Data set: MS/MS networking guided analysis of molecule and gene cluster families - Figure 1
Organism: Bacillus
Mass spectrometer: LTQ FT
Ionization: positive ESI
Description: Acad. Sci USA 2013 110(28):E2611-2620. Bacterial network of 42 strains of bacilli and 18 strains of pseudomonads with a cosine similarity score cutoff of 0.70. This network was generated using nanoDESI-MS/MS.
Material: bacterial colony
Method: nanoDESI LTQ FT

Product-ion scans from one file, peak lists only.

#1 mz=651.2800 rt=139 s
503.4256=161
504.4424=131
519.2618=168
522.2676=216
535.3129=227
536.1938=149
537.2227=256
606.3811=312
607.3671=171
608.3312=160
615.3008=125
620.4246=114
632.3181=1000
633.3712=833
634.3817=239
635.3194=114
641.1547=197
642.0168=170

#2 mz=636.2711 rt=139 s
407.1982=140
504.3905=158
506.2833=179
507.3658=256
522.2286=184
545.2301=154
575.2842=157
576.2188=176
591.4404=508
592.3667=202
593.2872=193
605.2314=241
606.2948=228
617.3182=1000
618.3383=839
619.3466=334
625.8870=189
626.5454=500

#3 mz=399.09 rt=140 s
176.1031=181
229.2647=75
250.1656=1000
251.2202=46
265.1173=172
267.1174=76
268.1557=65
286.2821=116
298.1852=401
309.2177=54
339.3011=49
354.1504=60
380.2177=192
381.1806=216
382.2374=72
389.1243=149
389.9694=108
390.7249=53

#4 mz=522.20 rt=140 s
294.1935=233
359.1278=128
389.3657=163
390.3488=188
393.2107=207
406.3015=156
407.3538=132
423.4083=130
463.0904=135
477.2539=346
478.2826=252
485.3426=159
486.3680=150
503.2951=957
504.2950=1000
505.2838=359
512.1290=301
512.8760=189

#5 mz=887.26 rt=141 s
755.2261=103
757.4583=117
758.4100=109
766.4032=118
771.3523=124
772.4933=123
823.5392=155
841.4230=184
842.4718=209
843.3607=136
845.6136=107
856.5536=144
867.4906=551
868.4326=1000
869.4539=614
870.4724=249
876.9078=157
877.7054=125

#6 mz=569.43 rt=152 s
319.0445=100
347.2215=132
365.1782=302
389.2304=613
407.1967=286
449.2120=70
453.4413=87
455.3298=84
479.3799=102
509.1684=1000
510.3094=152
524.3741=101
539.4127=107
550.1953=260
551.2789=516
552.1206=216
559.1884=162
560.1907=83

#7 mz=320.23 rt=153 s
185.1642=335
188.2087=172
204.1676=345
229.9719=149
258.8873=156
260.1996=256
261.2171=438
263.0519=183
273.0629=170
274.1154=224
275.1529=230
284.3277=164
301.2153=883
302.1812=1000
303.1880=970
308.2439=202
309.2996=160
314.7351=143

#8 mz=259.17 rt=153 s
90.1020=169
122.9756=292
129.1446=867
130.1510=147
147.0965=159
166.1881=137
175.2215=142
191.0608=351
201.1265=161
201.7630=151
213.1761=453
214.1822=307
222.1024=452
223.0790=317
240.1934=744
241.2128=1000
242.0457=525
243.1334=246

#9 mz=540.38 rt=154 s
410.2950=183
411.2919=200
420.2023=216
449.3441=231
479.1655=209
480.1859=203
481.4528=382
493.0880=234
495.3040=235
496.3204=193
503.1344=172
504.2186=214
521.1989=622
522.1723=1000
523.2814=458
527.5531=160
530.1046=732
531.1310=978

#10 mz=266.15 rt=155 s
122.1518=264
129.1250=256
166.1182=158
185.1767=151
205.0208=1000
206.1724=314
207.1622=195
208.7952=259
219.1371=167
220.1024=178
221.1506=195
224.0287=180
242.1653=171
243.0593=229
247.2560=504
248.2334=915
249.1822=334
258.2419=273

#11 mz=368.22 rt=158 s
203.0082=140
205.1740=154
277.0800=127
299.2133=197
307.2374=426
312.1181=119
316.9289=120
321.2472=594
322.2673=190
331.1622=125
345.0946=127
349.2273=855
350.3671=1000
351.2845=126
359.3359=197
360.0137=235
361.4133=210
362.0816=119

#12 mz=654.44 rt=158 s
509.2105=172
525.3690=177
538.4413=153
541.9354=234
563.2051=192
585.0662=362
586.0074=237
586.9041=239
607.0114=324
608.0725=378
608.8092=188
610.4105=232
632.0731=157
635.3553=624
636.2657=1000
637.2872=381
644.2246=486
645.2095=370

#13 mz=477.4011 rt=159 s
207.1509=171
365.2363=989
387.1889=176
408.1017=161
408.8746=429
409.9707=123
412.0403=310
431.0948=361
432.2324=182
434.3213=117
441.1639=123
458.2925=411
459.3129=1000
460.3377=284
464.5087=113
467.5538=345
468.2883=251
469.1472=431

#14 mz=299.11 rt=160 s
136.0578=301
162.1964=493
195.1506=425
211.2025=500
213.1766=839
216.8677=188
225.2471=234
230.1232=325
243.2815=213
252.2610=190
253.2833=270
254.1839=175
254.8993=174
271.1299=1000
272.0491=189
280.2898=482
281.1783=642
282.0662=299

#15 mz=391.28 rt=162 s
262.2115=278
275.2411=165
319.3456=166
322.0522=318
323.2193=197
344.1589=367
345.0026=192
346.0912=328
351.6941=208
352.8347=170
360.4063=668
364.1505=220
368.3826=204
369.3918=204
372.4277=1000
373.2930=851
374.4290=362
383.7106=271

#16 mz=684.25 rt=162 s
572.7201=235
593.3263=209
615.0464=263
617.0685=208
623.1748=189
624.2521=278
625.9144=225
637.0673=269
639.4209=356
653.0194=440
654.1611=276
661.0239=285
665.3282=1000
666.3408=718
667.1565=306
668.2117=323
674.0226=426
674.8918=323

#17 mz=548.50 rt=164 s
475.7240=212
478.9734=206
479.9951=239
483.3771=256
488.1613=194
501.1389=240
502.2625=379
503.3984=208
517.3065=262
525.6052=222
529.2741=627
530.2720=883
531.3249=389
536.4120=324
538.0992=1000
538.8250=507
539.4312=389
540.0416=219

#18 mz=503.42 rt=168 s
346.3116=129
356.2681=180
371.1965=282
373.2539=132
374.2032=132
375.3703=215
385.3294=183
388.3152=186
389.2825=324
458.3224=152
459.3651=144
467.3956=223
468.3877=140
484.3607=605
485.3799=1000
486.3555=531
493.6655=272
494.3574=179

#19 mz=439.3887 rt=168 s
276.1922=38
277.1444=37
282.3402=34
292.2120=33
310.3475=66
325.2233=35
326.2597=45
334.3428=33
367.2412=40
380.3654=1000
382.0553=80
394.3245=35
395.3048=55
420.2291=185
421.2256=205
422.2493=61
429.2847=61
430.1622=57

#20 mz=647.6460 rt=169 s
500.4200=199
518.3193=156
519.3606=148
526.6888=273
527.4202=261
529.3684=180
532.4111=212
533.3704=243
602.3069=238
603.2778=160
604.2808=244
611.3472=159
628.4316=877
629.3888=1000
630.4210=615
631.3620=167
637.6375=343
638.8228=227

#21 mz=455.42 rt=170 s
244.2691=409
308.2716=236
323.1757=230
324.1371=203
326.2297=258
337.2641=230
338.2439=241
341.2961=339
366.3506=165
394.4193=195
396.4256=764
397.4689=222
411.3716=255
420.3643=205
436.2769=581
437.2577=1000
438.2883=683
439.3461=186

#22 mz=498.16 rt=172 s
335.1548=165
350.1779=133
351.2655=227
366.2400=190
368.2281=190
369.2042=332
382.3553=145
383.3178=135
384.2580=189
385.2944=159
398.3022=130
438.1975=145
453.3053=209
454.3304=145
479.2437=895
480.3020=1000
481.2729=304
487.8908=247

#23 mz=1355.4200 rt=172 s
867.2556=160
868.2704=83
1011.3676=112
1029.4240=361
1030.3469=199
1173.3801=178
1174.3346=124
1191.3358=538
1192.4291=435
1193.3898=150
1233.4839=117
1234.4692=107
1293.3434=1000
1294.3243=728
1295.2894=468
1296.3733=95
1335.4613=88
1336.4147=91

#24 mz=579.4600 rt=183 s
445.1100=266
446.9038=241
449.2516=377
450.2292=199
451.4310=276
463.2249=195
464.3490=250
521.7424=216
534.5562=506
535.5212=332
536.2408=251
548.0762=311
550.2443=213
560.3147=1000
561.2872=946
562.2881=917
563.3477=295
569.6649=251

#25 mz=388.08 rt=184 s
166.1058=168
175.1266=335
208.1005=150
242.2116=326
256.2138=159
260.2939=232
270.2645=223
271.2398=186
288.2193=321
299.2994=142
352.3355=152
353.2481=183
369.2484=374
370.2670=1000
371.2903=426
378.0856=243
379.0855=278
379.9953=248

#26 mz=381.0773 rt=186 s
129.0725=178
159.0327=464
201.2355=155
215.1034=151
219.2761=228
251.0423=209
267.3119=174
291.0660=133
299.1022=194
321.2914=281
333.7759=133
345.3994=234
362.1769=732
363.1477=1000
364.3134=542
371.1854=476
371.8674=249
372.7489=470

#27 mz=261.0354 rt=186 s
84.0938=291
111.1115=33
147.1287=338
148.0940=163
159.1938=31
197.2327=173
198.1797=35
225.1579=77
226.1614=53
238.3006=31
242.1687=755
243.2125=1000
244.2255=210
247.7934=40
251.2749=147
252.2858=75

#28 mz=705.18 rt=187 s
381.0632=232
525.1738=239
543.1521=703
544.2522=179
573.3159=172
574.2585=175
588.3867=202
590.4537=188
644.4781=217
645.2651=1000
646.2942=228
660.4255=357
661.3333=335
685.4803=458
686.5103=845
687.2985=965
688.2388=668
696.0586=216

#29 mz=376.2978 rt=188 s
130.1437=172
175.1851=301
213.2362=145
230.1833=126
244.2451=204
258.1612=146
260.2344=211
262.2676=131
264.1201=230
285.2923=394
340.3357=168
345.1512=185
357.3317=1000
358.2833=551
359.2751=314
366.1783=176
366.9272=330
368.1469=161

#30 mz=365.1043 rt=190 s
185.1641=84
203.1655=1000
204.0807=48
245.1546=32
247.2236=39
305.0900=788
306.1429=98
335.2826=34
347.2010=779
348.2677=62
355.0288=51
356.0693=36

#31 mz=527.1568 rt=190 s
185.2118=54
203.1661=35
305.2634=43
347.1591=905
348.2906=99
365.1665=1000
366.2327=124
407.1694=46
467.2416=558
468.3469=93
509.1794=318
510.2780=89

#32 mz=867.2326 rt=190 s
524.9336=59
543.2750=127
687.3336=216
705.2805=489
706.2404=69
738.5602=60
747.2855=80
752.4832=63
807.2511=1000
808.3271=282
822.2635=146
830.6010=91
835.5966=68
847.4940=337
848.3754=454
849.3280=411
850.4324=167
856.8805=105

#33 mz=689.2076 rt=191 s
347.1430=349
348.2542=50
365.2743=258
467.2159=73
509.2141=712
510.2065=141
527.2378=1000
528.2729=180
569.2815=49
629.2704=541
630.2626=141
669.4722=33
670.4152=66
671.3287=163
672.3191=57

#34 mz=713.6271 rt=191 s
208.0810=128
527.2529=285
543.1454=264
580.5352=139
581.3265=151
582.2268=130
584.3574=207
597.4060=185
598.3848=130
668.3289=140
669.3416=174
676.4303=123
694.3071=696
695.3209=1000
696.3236=547
697.3292=154
703.0846=184
704.1204=187

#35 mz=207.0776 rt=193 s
105.0452=241
106.1366=31
122.1120=1000
188.0931=80
189.1081=315
190.0909=54

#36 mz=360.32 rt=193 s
129.1148=718
147.1244=671
175.2118=331
185.0296=203
213.2247=252
227.2421=185
228.1982=667
229.2245=156
242.3048=264
245.2466=135
246.2938=423
260.0330=126
288.1735=194
325.2846=559
341.2234=474
342.2125=1000
343.2141=657
344.3127=227

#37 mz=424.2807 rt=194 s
229.1759=182
237.0813=792
246.2273=247
266.3212=286
276.1532=154
277.1618=223
288.3291=172
310.3071=332
326.2052=193
365.3083=296
366.7357=278
379.3824=317
380.3197=161
387.3331=219
405.3372=1000
406.2800=770
407.3209=455
414.4810=382

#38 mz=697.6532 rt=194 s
223.0814=172
402.9023=241
445.3310=397
527.2634=1000
528.2296=249
543.1821=241
565.1909=344
581.3564=184
652.3071=206
653.4219=210
654.4108=226
677.7906=192
678.4180=593
679.3506=685
680.3223=729
681.4324=180
687.2135=219
688.2883=166

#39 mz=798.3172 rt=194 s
325.2422=259
553.1774=138
636.4537=145
651.5542=137
666.3816=159
681.5812=121
683.4052=179
684.5244=125
753.3711=168
754.3186=182
755.4215=205
767.2028=144
768.3834=177
779.4021=465
780.3784=1000
781.3746=788
782.5129=274
789.1663=129

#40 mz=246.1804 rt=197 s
146.1917=418
172.1950=83
189.1992=106
211.2292=34
228.2628=142
229.2366=1000
230.2052=95

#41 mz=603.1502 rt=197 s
455.3120=122
456.4094=132
471.2698=147
473.2101=151
474.3835=238
487.4307=199
488.3259=194
489.4128=187
527.3323=125
543.2198=140
558.3333=142
559.4003=125
567.3163=190
584.3589=1000
585.3967=764
586.3145=227
592.8177=196
593.6374=260

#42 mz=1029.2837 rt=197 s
687.3727=41
705.3021=140
849.3926=118
867.2651=368
868.2990=54
909.2927=82
969.2600=1000
970.3715=189
1010.5221=39
1011.3827=87

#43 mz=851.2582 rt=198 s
347.2614=201
365.2152=73
467.2683=67
509.2669=557
510.3965=72
527.2616=621
528.2428=78
629.2197=89
671.3484=643
672.4158=95
689.2589=1000
690.3510=159
731.3787=84
791.2910=882
792.2513=215
832.5822=86
833.3429=141
834.2936=46

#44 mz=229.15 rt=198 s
72.0776=37
84.0931=64
112.1078=584
116.1364=85
157.1311=56
168.1605=86
169.1165=285
172.1402=130
183.1457=87
210.1732=81
211.1376=1000
212.2556=56

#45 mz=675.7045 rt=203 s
510.3753=150
528.3263=285
543.3354=155
546.3469=177
547.3970=138
555.3739=153
559.3981=135
560.2430=157
561.2499=148
612.5427=135
630.4064=197
631.3021=282
638.2638=157
656.3867=799
657.3580=1000
658.3652=457
665.7546=402
666.5322=203

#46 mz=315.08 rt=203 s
129.1093=111
185.1343=107
196.2211=102
197.2020=121
213.1528=114
215.1425=131
217.1632=145
251.3158=105
269.2132=102
270.0754=106
271.1209=135
296.2225=679
297.1210=1000
298.1997=534
299.3019=109
305.1223=169
306.0082=582
306.9182=499

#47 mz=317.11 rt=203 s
129.1568=582
130.1089=346
147.1630=678
185.1609=259
196.0505=363
199.2141=275
204.1960=241
217.1652=277
227.1615=271
228.1483=241
242.2174=214
271.2221=213
272.1368=222
298.2361=1000
299.2213=672
300.2888=362
308.2617=382
308.9910=317

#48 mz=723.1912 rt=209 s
381.2054=444
576.3774=149
591.3200=181
592.2896=158
594.3032=157
595.3904=222
608.6007=178
609.4282=144
662.5441=155
678.3135=265
679.3856=328
680.3481=189
692.5452=157
704.3976=571
705.3108=1000
706.3004=635
713.1876=201
714.1808=152

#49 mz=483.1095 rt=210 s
268.1787=164
326.2657=181
349.2164=129
351.2156=180
352.1824=140
354.2297=136
355.2940=125
367.1777=167
369.3055=271
383.2451=133
438.3740=223
439.4523=207
447.3240=127
464.3141=1000
465.3006=823
466.3268=235
473.2404=459
474.0626=358

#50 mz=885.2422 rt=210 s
655.4786=150
671.4786=275
738.4896=158
754.4293=159
756.4066=188
765.5095=152
769.5052=181
795.2822=155
825.4442=181
839.4368=148
840.3864=269
841.5803=208
853.6282=154
855.4845=155
865.3909=583
866.4197=953
867.4335=1000
868.4229=536

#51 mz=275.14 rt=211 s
129.1381=105
147.1257=72
154.1856=80
156.1074=126
157.1650=242
175.2065=784
183.9825=85
185.1119=89
193.1953=92
199.1586=124
214.2155=89
215.1880=240
216.2654=63
239.1998=122
244.2654=91
256.1492=771
257.1964=1000
258.2348=202

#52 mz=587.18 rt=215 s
439.3724=164
458.2990=172
472.1459=163
473.1849=245
526.4483=147
528.1691=174
542.3363=299
543.2169=166
550.3169=212
551.4037=153
556.2827=162
557.2485=217
568.2736=1000
569.2344=865
570.2196=692
571.4659=265
577.0383=286
578.6842=195

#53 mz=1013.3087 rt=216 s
347.2833=107
509.2365=372
510.3500=81
527.2635=287
629.3179=85
671.2990=451
672.3611=162
689.2691=627
690.3345=212
791.3080=98
833.3237=511
834.4117=209
851.3420=943
852.3259=357
893.3827=120
953.3353=1000
954.3855=475
995.3630=127

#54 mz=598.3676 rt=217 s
426.2066=375
435.3253=137
451.1503=121
466.2547=150
468.2210=139
469.2369=293
470.3105=160
482.4062=256
483.3506=200
484.3227=119
516.2279=163
553.1943=331
554.3203=124
579.3847=1000
580.3469=753
581.2800=325
588.2782=261
589.0056=341

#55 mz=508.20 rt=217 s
166.1885=238
310.2684=209
311.1980=286
343.1478=143
345.1870=292
345.9863=227
347.2430=1000
379.2454=119
393.3615=184
408.3436=136
417.9383=159
426.3663=453
427.3201=138
489.3209=577
490.2913=659
491.2748=328
497.8055=144
499.5509=414

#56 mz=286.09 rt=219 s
110.1018=144
166.0790=120
185.1760=198
208.2431=150
212.2393=250
226.1681=273
227.2488=186
239.0895=149
240.2383=400
241.1815=130
251.2007=192
252.2345=129
257.2136=490
267.1750=812
268.1768=1000
269.2560=476
276.1622=140
276.9807=160

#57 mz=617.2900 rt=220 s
445.4493=95
469.2450=101
470.3346=177
484.4904=111
485.3531=116
501.4024=159
503.3223=117
543.2442=102
556.4286=115
557.2799=1000
558.2859=406
572.3773=140
573.3079=132
581.3893=101
598.3517=766
599.3842=767
600.3537=202
607.2646=319

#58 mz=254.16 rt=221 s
194.2127=732
195.1737=1000
212.2181=43
220.2759=36
237.2570=377

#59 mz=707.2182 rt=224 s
364.3209=38
365.1826=1000
574.2854=31
591.2305=31
646.5375=33
661.2119=31
662.2994=33
663.4583=31
687.3938=88
688.4001=187
689.4047=139
690.4513=68
696.5800=60

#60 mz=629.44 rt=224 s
482.3670=193
497.4717=160
500.3540=166
513.3674=289
514.3417=240
515.3812=195
516.4149=305
569.2560=177
570.5698=231
584.4254=168
585.4138=154
586.3757=154
610.2963=866
611.3894=1000
612.3934=644
613.3184=264
619.2320=569
620.1285=468
